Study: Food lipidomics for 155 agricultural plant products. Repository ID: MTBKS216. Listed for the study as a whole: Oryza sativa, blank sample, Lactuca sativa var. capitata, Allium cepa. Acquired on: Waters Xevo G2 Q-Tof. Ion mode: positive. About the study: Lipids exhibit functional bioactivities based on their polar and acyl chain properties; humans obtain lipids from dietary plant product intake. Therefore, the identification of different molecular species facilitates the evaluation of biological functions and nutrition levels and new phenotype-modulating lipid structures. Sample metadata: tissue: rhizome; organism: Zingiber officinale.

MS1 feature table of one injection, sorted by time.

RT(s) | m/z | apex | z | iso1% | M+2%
221 | 808.558 | 1.9e3 | 1 | 56 | -
221 | 716.525 | 1.4e3 | - | - | -
221 | 579.439 | 1.4e3 | - | - | -
221 | 741.531 | 1.2e3 | - | - | -
221 | 147.931 | 9.6e2 | - | - | -
221 | 177.090 | 6.8e2 | - | - | -
221 | 347.224 | 6.2e2 | - | - | -
221 | 620.455 | 6.0e2 | - | - | -
221 | 385.286 | 4.7e2 | - | - | -
223 | 767.537 | 1.8e3 | - | - | -
223 | 676.488 | 1.2e3 | - | - | -
223 | 798.571 | 1.2e3 | - | - | -
223 | 277.178 | 1.1e3 | - | - | -
223 | 700.500 | 9.6e2 | - | - | -
223 | 717.516 | 8.9e2 | - | - | -
223 | 233.189 | 6.1e2 | - | - | -
223 | 990.702 | 5.7e2 | - | - | -
223 | 190.957 | 5.5e2 | - | - | -
223 | 720.487 | 4.1e2 | - | - | -
225 | 754.521 | 1.9e3 | - | - | -
225 | 273.220 | 1.9e3 | 1 | 21 | -
225 | 705.531 | 1.3e3 | - | - | -
225 | 287.238 | 1.2e3 | - | - | -
225 | 806.568 | 1.1e3 | - | - | -
225 | 640.490 | 8.5e2 | - | - | -
225 | 605.458 | 6.2e2 | - | - | -
225 | 179.069 | 5.4e2 | - | - | -
227 | 776.541 | 1.8e3 | - | - | -
227 | 337.271 | 1.2e3 | - | - | -
227 | 807.578 | 1.1e3 | - | - | -
227 | 798.546 | 7.1e2 | - | - | -
227 | 161.132 | 5.1e2 | - | - | -
227 | 681.513 | 4.8e2 | - | - | -
228 | 696.536 | 1.3e3 | - | - | -
228 | 796.568 | 1.1e3 | - | - | -
228 | 398.300 | 8.6e2 | - | - | -
228 | 974.730 | 8.5e2 | - | - | -
228 | 287.226 | 6.7e2 | - | - | -
230 | 1467.042 | 1.9e3 | - | - | -
230 | 551.409 | 1.8e3 | - | - | -
232 | 974.685 | 1.4e3 | - | - | -
232 | 774.561 | 1.1e3 | - | - | -
232 | 894.620 | 9.5e2 | - | - | -
234 | 920.629 | 9.5e2 | - | - | -
234 | 975.716 | 8.3e2 | - | - | -
234 | 303.226 | 5.8e2 | - | - | -
234 | 149.020 | 4.3e2 | - | - | -
238 | 804.546 | 1.2e3 | - | - | -
238 | 814.596 | 1.0e3 | - | - | -
238 | 782.792 | 7.3e2 | - | - | -
238 | 909.615 | 5.7e2 | - | - | -
238 | 797.585 | 4.8e2 | - | - | -
238 | 824.580 | 4.2e2 | - | - | -
238 | 805.571 | 3.6e2 | - | - | -
240 | 1497.072 | 1.8e3 | - | - | -
240 | 716.512 | 1.2e3 | - | - | -
240 | 1527.109 | 6.8e2 | - | - | -
242 | 584.449 | 1.1e3 | - | - | -
242 | 597.496 | 3.4e2 | - | - | -
244 | 713.509 | 1.4e3 | - | - | -
244 | 792.571 | 4.3e2 | - | - | -
247 | 773.574 | 5.3e2 | - | - | -
251 | 184.072 | 1.5e3 | - | - | -
251 | 1459.091 | 8.1e2 | - | - | -
253 | 1455.047 | 1.7e3 | - | - | -
253 | 713.475 | 4.9e2 | - | - | -
255 | 784.447 | 1.2e3 | - | - | -
255 | 1569.147 | 1.1e3 | - | - | -
255 | 1471.091 | 7.4e2 | - | - | -
255 | 806.581 | 3.6e2 | - | - | -
257 | 689.513 | 1.9e3 | - | - | -
257 | 990.687 | 1.6e3 | - | - | -
257 | 864.609 | 1.4e3 | - | - | -
257 | 1431.057 | 1.2e3 | - | - | -
257 | 1430.008 | 3.9e2 | 1 | 94 | -
257 | 1482.041 | 3.8e2 | - | - | -
259 | 339.289 | 1.2e3 | - | - | -
259 | 919.644 | 1.1e3 | - | - | -
259 | 1446.106 | 6.4e2 | - | - | -
259 | 876.615 | 6.3e2 | - | - | -
261 | 673.478 | 1.9e3 | 1 | 37 | -
261 | 576.496 | 1.8e3 | - | - | -
261 | 600.506 | 7.3e2 | - | - | -
261 | 573.493 | 6.7e2 | - | - | -
261 | 750.585 | 6.2e2 | - | - | -
261 | 303.231 | 3.3e2 | - | - | -
262 | 730.535 | 1.3e3 | - | - | -
262 | 1499.089 | 9.3e2 | - | - | -
262 | 203.178 | 6.0e2 | - | - | -
262 | 671.460 | 5.8e2 | - | - | -
262 | 918.631 | 4.5e2 | - | - | -
262 | 1272.816 | 4.4e2 | - | - | -
262 | 919.667 | 4.0e2 | - | - | -
262 | 301.221 | 3.7e2 | - | - | -
264 | 813.621 | 1.5e3 | - | - | -
264 | 777.551 | 1.4e3 | - | - | -
264 | 847.610 | 7.8e2 | - | - | -
264 | 147.932 | 6.8e2 | - | - | -
264 | 999.733 | 5.4e2 | - | - | -
264 | 602.455 | 4.8e2 | - | - | -
264 | 997.733 | 4.5e2 | - | - | -
266 | 621.545 | 1.7e3 | - | - | -
266 | 992.677 | 1.3e3 | - | - | -
266 | 992.713 | 1.3e3 | - | - | -
266 | 584.444 | 1.1e3 | - | - | -
266 | 994.706 | 8.3e2 | - | - | -
266 | 1476.108 | 7.5e2 | - | - | -
266 | 957.720 | 4.7e2 | - | - | -
268 | 1433.060 | 1.1e3 | - | - | -
268 | 1021.685 | 5.7e2 | - | - | -
268 | 902.657 | 5.6e2 | - | - | -
268 | 1458.073 | 4.6e2 | - | - | -
270 | 818.633 | 1.9e3 | - | - | -
270 | 1530.173 | 1.7e3 | 1 | 73 | -
270 | 900.653 | 1.1e3 | - | - | -
270 | 840.641 | 7.8e2 | - | - | -
270 | 1019.721 | 6.0e2 | - | - | -
272 | 1544.224 | 1.5e3 | - | - | -
272 | 1562.205 | 1.4e3 | - | - | -
272 | 818.604 | 6.4e2 | - | - | -
272 | 919.677 | 5.8e2 | - | - | -
272 | 828.595 | 4.3e2 | - | - | -
274 | 615.502 | 1.9e3 | - | - | -
274 | 1020.722 | 1.4e3 | - | - | -
274 | 1005.714 | 6.6e2 | - | - | -
274 | 1305.918 | 4.7e2 | - | - | -
274 | 169.134 | 3.6e2 | - | - | -
276 | 787.453 | 1.1e3 | - | - | -
276 | 748.590 | 7.6e2 | - | - | -
276 | 1018.733 | 5.1e2 | - | - | -
276 | 713.498 | 4.7e2 | - | - | -
276 | 128.105 | 4.4e2 | - | - | -
276 | 1016.738 | 3.5e2 | - | - | -
278 | 808.580 | 1.3e3 | 1 | 48 | -
278 | 814.607 | 9.9e2 | - | - | -
278 | 845.644 | 9.8e2 | - | - | -
278 | 1547.177 | 5.1e2 | - | - | -
279 | 1572.187 | 1.4e3 | 1 | 110 | -
279 | 816.583 | 8.9e2 | - | - | -
279 | 1483.073 | 8.0e2 | - | - | -
279 | 674.478 | 7.9e2 | - | - | -
279 | 698.473 | 6.1e2 | - | - | -
279 | 810.619 | 4.2e2 | - | - | -
279 | 828.623 | 4.0e2 | - | - | -
280 | 1459.063 | 1.1e3 | 1 | 69 | -
280 | 577.514 | 9.9e2 | - | - | -
280 | 712.492 | 8.3e2 | - | - | -
280 | 1461.086 | 4.9e2 | - | - | -
281 | 170.128 | 5.4e2 | - | - | -
281 | 695.460 | 4.8e2 | - | - | -
283 | 692.518 | 1.2e3 | 1 | 25 | -
283 | 980.692 | 8.4e2 | - | - | -
283 | 1070.741 | 4.3e2 | - | - | -
283 | 921.675 | 3.6e2 | - | - | -
285 | 1005.723 | 1.7e3 | - | - | -
285 | 999.732 | 1.3e3 | - | - | -
285 | 978.701 | 8.9e2 | - | - | -
285 | 1000.754 | 5.1e2 | - | - | -
287 | 1021.709 | 1.3e3 | - | - | -
287 | 1099.802 | 1.3e3 | 1 | 43 | -
287 | 842.660 | 9.8e2 | - | - | -
287 | 1042.699 | 7.1e2 | - | - | -
287 | 1250.857 | 6.1e2 | - | - | -
287 | 1274.868 | 3.4e2 | - | - | -
289 | 613.480 | 1.3e3 | - | - | -
289 | 1071.770 | 1.2e3 | 1 | 94 | -
289 | 576.503 | 8.5e2 | - | - | -
289 | 1120.756 | 4.1e2 | - | - | -
291 | 673.477 | 1.2e3 | - | - | -
291 | 1111.776 | 1.1e3 | - | - | -
291 | 757.550 | 1.1e3 | - | - | -
291 | 573.493 | 1.0e3 | - | - | -
291 | 754.579 | 7.9e2 | - | - | -
291 | 147.931 | 7.0e2 | - | - | -
291 | 1039.716 | 5.6e2 | - | - | -
291 | 1036.723 | 3.8e2 | - | - | -
291 | 884.665 | 3.5e2 | - | - | -
291 | 704.522 | 3.3e2 | - | - | -
293 | 920.695 | 9.6e2 | - | - | -
293 | 169.135 | 5.5e2 | - | - | -
293 | 903.689 | 3.6e2 | - | - | -
294 | 688.485 | 9.3e2 | - | - | -
294 | 946.690 | 9.1e2 | - | - | -
294 | 1275.885 | 3.9e2 | 1 | 88 | 105
296 | 1013.712 | 1.3e3 | - | - | -
296 | 1046.751 | 1.2e3 | - | - | -
296 | 1047.740 | 1.2e3 | - | - | -
296 | 391.287 | 8.7e2 | - | - | -
296 | 820.635 | 8.7e2 | - | - | -
296 | 188.958 | 6.6e2 | - | - | -
296 | 1076.773 | 5.5e2 | - | - | -
296 | 429.373 | 5.3e2 | - | - | -
296 | 1012.703 | 5.1e2 | - | - | -
298 | 1104.820 | 1.0e3 | - | - | -
298 | 1291.883 | 8.9e2 | - | - | -
298 | 813.605 | 7.7e2 | - | - | -
298 | 1049.744 | 6.7e2 | - | - | -
298 | 149.024 | 5.2e2 | - | - | -
298 | 1331.937 | 3.9e2 | - | - | -
300 | 966.692 | 1.6e3 | - | - | -
